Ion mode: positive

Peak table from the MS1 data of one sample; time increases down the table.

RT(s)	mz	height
389	283.261	3.4e3
389	477.252	3.1e3
389	257.601	2.3e3
389	215.927	1.9e3
390	393.261	5.0e3
390	546.279	3.9e3
390	476.376	3.1e3
390	247.630	2.0e3
390	562.243	4.9e3
390	552.306	3.9e3
390	177.955	2.9e3
390	568.268	2.7e3
390	507.215	2.7e3
390	568.273	2.5e3
391	188.921	1.3e4
391	318.878	1.2e4
391	101.950	8.6e3
391	280.099	8.4e3
391	319.194	4.9e3
391	100.113	4.5e3
391	229.142	4.0e3
391	337.205	3.9e3
391	77.038	3.7e3
391	236.999	2.3e3
391	516.389	2.0e3
391	594.352	1.9e3
392	305.662	3.1e3
392	363.319	4.0e3
392	370.357	2.7e3
392	300.991	8.0e3
393	518.255	7.7e3
393	435.286	4.5e3
393	82.014	3.4e3
393	259.153	2.8e3
393	355.068	1.9e3
393	406.269	8.7e3
393	574.312	7.6e3
393	399.176	6.2e3
393	508.302	4.8e3
393	367.283	3.5e3
394	301.140	6.6e3
394	371.100	2.3e3
394	509.297	2.2e3
394	510.354	4.3e3
395	257.975	2.6e3
395	398.357	2.5e3
395	713.447	1.9e3
395	249.919	1.9e3
396	342.334	1.9e3
396	359.237	1.9e3
396	705.588	1.9e3
396	239.969	8.3e3
397	217.104	4.7e3
397	824.535	3.4e3
397	365.133	2.2e3
397	326.379	3.2e3
397	354.284	3.0e3
397	266.935	2.4e3
397	486.296	8.8e3
397	229.139	3.4e3
398	251.636	7.8e3
398	502.263	6.6e3
398	459.217	5.7e3
398	273.914	3.2e3
398	482.235	1.9e3
398	487.292	1.8e3
398	273.663	3.6e3
398	279.229	3.2e3
398	273.667	4.2e3
398	854.579	2.2e3
398	359.243	2.1e3
398	69.994	2.0e3
399	780.510	6.1e3
399	218.151	2.8e3
399	261.130	2.8e3
399	440.411	9.2e3
399	414.358	8.7e3
399	239.966	7.8e3
399	506.356	5.7e3
399	468.307	9.6e3
399	293.660	2.9e3
399	279.233	3.2e3
399	344.875	2.1e3
400	297.240	4.3e3
400	437.191	3.0e3
400	341.264	2.7e3
400	736.482	7.6e3
400	435.291	3.4e3
400	341.269	2.8e3
400	370.358	2.8e3
400	505.227	2.2e3
400	124.958	2.2e3
400	375.250	4.4e3
400	810.560	3.7e3
400	445.331	3.5e3
401	274.656	3.6e3
401	217.101	4.7e3
401	274.653	3.3e3
401	766.530	5.4e3
402	282.903	3.6e3
402	722.503	8.0e3
402	229.139	3.5e3
402	705.588	1.9e3
402	692.457	6.7e3
402	394.349	3.0e3
402	280.160	2.7e3
402	693.459	2.4e3
402	366.319	2.2e3
402	183.136	1.9e3
403	350.325	1.1e4
403	151.096	4.6e3
403	306.271	3.6e3
403	389.218	2.0e3
403	343.225	4.2e3
403	354.280	2.7e3
403	311.273	2.0e3
403	399.262	1.9e3
403	251.636	4.7e3
403	360.361	4.5e3
403	359.237	2.1e3
403	440.371	1.8e3
404	678.477	1.0e4
404	251.632	5.4e3
404	228.233	4.8e3
404	273.914	3.4e3
404	648.432	6.1e3
404	279.233	4.6e3
404	609.343	3.1e3
404	166.102	2.0e3
404	464.749	2.0e3
404	319.223	3.6e3
405	634.450	1.3e4
405	452.313	9.8e3
405	542.441	7.9e3
405	639.407	2.2e3
405	365.133	1.9e3
405	746.597	1.9e3
405	705.579	2.1e3
405	231.907	3.5e3
406	229.142	3.8e3
406	595.381	2.6e3
406	844.539	2.2e3
406	236.999	1.8e3
406	604.407	5.4e3
407	195.992	2.1e3
407	551.353	3.5e3
407	273.917	3.3e3
407	438.295	2.2e3
408	546.399	1.1e4
408	507.326	4.4e3
408	490.331	3.7e3
408	231.907	3.2e3
408	117.959	2.3e3
408	215.921	1.9e3
408	173.132	2.0e3
408	503.374	1.9e3
409	266.935	2.5e3
409	226.157	2.3e3
409	536.371	2.0e3
409	239.966	7.1e3
409	507.334	4.9e3
409	560.380	4.3e3
409	502.374	6.9e3
409	229.139	3.5e3
409	428.335	3.2e3
409	265.253	2.1e3
410	463.302	5.0e3
410	151.035	4.0e3
410	458.346	3.8e3
410	419.275	5.8e3
410	166.103	2.2e3
410	339.288	2.1e3
410	375.249	6.0e3
410	82.017	2.8e3
411	217.104	5.6e3
411	516.353	3.7e3
411	516.361	3.5e3
411	622.443	2.0e3
411	422.275	2.7e3
412	360.362	1.2e4
412	365.137	2.0e3
412	279.233	2.5e3
412	502.213	2.3e3
413	450.353	9.2e3
413	428.585	6.0e3
413	272.936	4.2e3
413	273.917	3.4e3
413	369.124	2.8e3
413	197.916	2.4e3
413	236.073	2.0e3
413	666.462	1.9e3
413	399.259	2.1e3
413	258.130	2.0e3
413	504.307	5.2e3
413	260.641	4.0e3
413	505.224	3.8e3
413	520.273	2.8e3
413	280.098	2.0e3
414	421.270	1.2e4
414	400.272	5.1e3
414	261.130	4.0e3
414	790.552	2.6e3
414	339.219	2.1e3
414	464.748	1.9e3
414	422.279	2.4e3
414	384.307	2.1e3
415	104.107	9.5e3
415	546.354	9.0e3
415	281.662	7.0e3
415	413.272	4.4e3
415	608.324	2.9e3
415	757.563	2.0e3
415	669.414	3.4e3
415	443.251	5.4e3
415	465.249	2.2e3
415	258.133	1.9e3
416	476.373	3.9e3
416	282.903	3.3e3
416	438.296	2.0e3
416	163.098	2.0e3
416	438.301	1.9e3
417	238.943	2.6e3
417	410.766	2.0e3
417	312.362	8.0e3
417	169.043	3.0e3
417	372.272	2.3e3
418	311.294	3.1e3
418	297.240	3.6e3
418	148.087	2.6e3
418	275.909	1.9e3
418	115.963	5.6e3
418	413.269	4.6e3
418	504.342	3.1e3
418	688.523	2.0e3
419	309.204	9.2e3
419	217.104	6.1e3
419	239.966	5.9e3
419	516.389	2.3e3
419	359.241	2.2e3
419	389.231	2.1e3
419	243.922	2.0e3
419	365.132	2.0e3
420	644.494	3.0e3
420	387.205	4.4e3
420	169.046	2.8e3
420	339.287	2.3e3
420	285.241	6.4e3
420	441.187	4.9e3
420	329.159	1.9e3
421	321.214	1.0e4
421	101.951	9.9e3
421	231.910	8.1e3
421	280.095	5.3e3
421	77.040	3.7e3
421	132.055	2.3e3
421	249.919	2.0e3
421	480.405	1.2e4
421	448.288	4.6e3
421	403.230	2.1e3
421	438.301	1.9e3
421	261.137	1.0e4
421	566.275	9.2e3
421	399.216	3.9e3
421	600.466	3.8e3
421	302.616	3.0e3
421	411.768	2.2e3
421	605.252	2.0e3
421	798.536	1.9e3
422	269.643	8.3e3
422	518.254	5.9e3
422	290.140	2.7e3
422	279.612	2.2e3
422	604.438	2.1e3
422	461.264	6.3e3
422	501.298	5.8e3
422	788.613	5.7e3
422	804.549	4.6e3
422	588.261	3.8e3
422	500.246	3.6e3
422	583.264	3.0e3
422	148.089	2.3e3
422	754.534	2.2e3
422	261.653	2.0e3
422	538.243	1.0e4
422	310.311	5.4e3
422	726.556	4.8e3
422	729.350	2.6e3
422	273.670	2.4e3
422	261.650	2.4e3
422	177.956	2.3e3
422	589.175	2.1e3
422	550.296	2.0e3
422	640.423	1.9e3
422	258.130	3.4e3
422	270.148	2.0e3
423	290.665	1.1e4
423	522.823	6.0e3
423	530.377	4.2e3
423	294.187	2.6e3
423	666.472	1.9e3
423	631.327	7.4e3
423	546.593	7.0e3
423	556.445	6.2e3
423	370.364	2.7e3
423	311.162	2.5e3
423	303.194	2.5e3
423	541.292	2.4e3
423	283.175	2.2e3
423	266.939	2.0e3
423	514.331	1.9e3
423	290.669	1.1e4
423	506.359	8.8e3
423	543.343	7.7e3
423	323.640	7.4e3
423	625.310	6.9e3
423	665.459	5.3e3
423	592.346	4.7e3
423	475.280	4.0e3
423	315.649	3.2e3
423	614.335	3.2e3
423	646.279	3.1e3
423	630.301	2.4e3
423	82.019	2.3e3
423	535.358	2.2e3
424	282.669	4.7e3
424	332.625	3.7e3
424	735.415	2.9e3
424	336.325	1.9e3
424	626.302	4.1e3
424	661.445	2.0e3
424	512.416	6.4e3
424	376.319	5.7e3
424	273.917	3.2e3
424	280.098	2.6e3
425	355.282	4.8e3
425	832.579	2.4e3
425	812.610	2.1e3
425	517.378	2.1e3
425	442.390	2.5e3
425	468.390	5.5e3
425	339.288	4.1e3
426	450.292	4.4e3
426	473.346	3.3e3
426	445.332	2.9e3
426	465.248	1.9e3
426	165.988	7.3e3
426	124.958	2.9e3
426	410.761	2.5e3
426	424.363	2.2e3
426	407.340	2.1e3
426	623.529	2.1e3
426	413.271	5.0e3
426	359.242	2.5e3
427	534.391	1.9e3
427	184.002	5.1e3
427	273.914	3.5e3
427	385.292	3.4e3
427	407.336	2.7e3
427	363.311	2.0e3
427	255.945	5.3e3
427	280.263	4.4e3
428	341.265	5.0e3
428	297.240	3.3e3
428	516.388	2.9e3
428	628.543	2.1e3
428	622.437	1.9e3
428	508.338	1.1e4
428	570.472	8.4e3
428	282.903	2.6e3
428	705.580	4.0e3
428	198.940	2.9e3
428	502.329	2.0e3
429	572.368	3.8e3
429	184.111	3.5e3
429	232.890	2.8e3
429	311.258	4.6e3
429	371.766	4.4e3
429	237.219	3.5e3
429	329.268	3.2e3
429	724.530	2.9e3
429	266.935	2.5e3
429	294.671	2.4e3
429	280.095	2.2e3
429	362.241	3.5e3
429	398.761	3.4e3
430	450.315	5.1e3
430	337.105	3.7e3
430	412.777	5.1e3
431	225.911	7.7e3
431	622.446	2.2e3
431	216.083	1.9e3
431	280.098	2.4e3
431	832.579	2.3e3
432	400.273	5.8e3
432	239.966	4.4e3
432	504.344	4.0e3
432	445.336	3.1e3
432	844.532	2.6e3
432	706.524	2.6e3
432	399.259	2.3e3
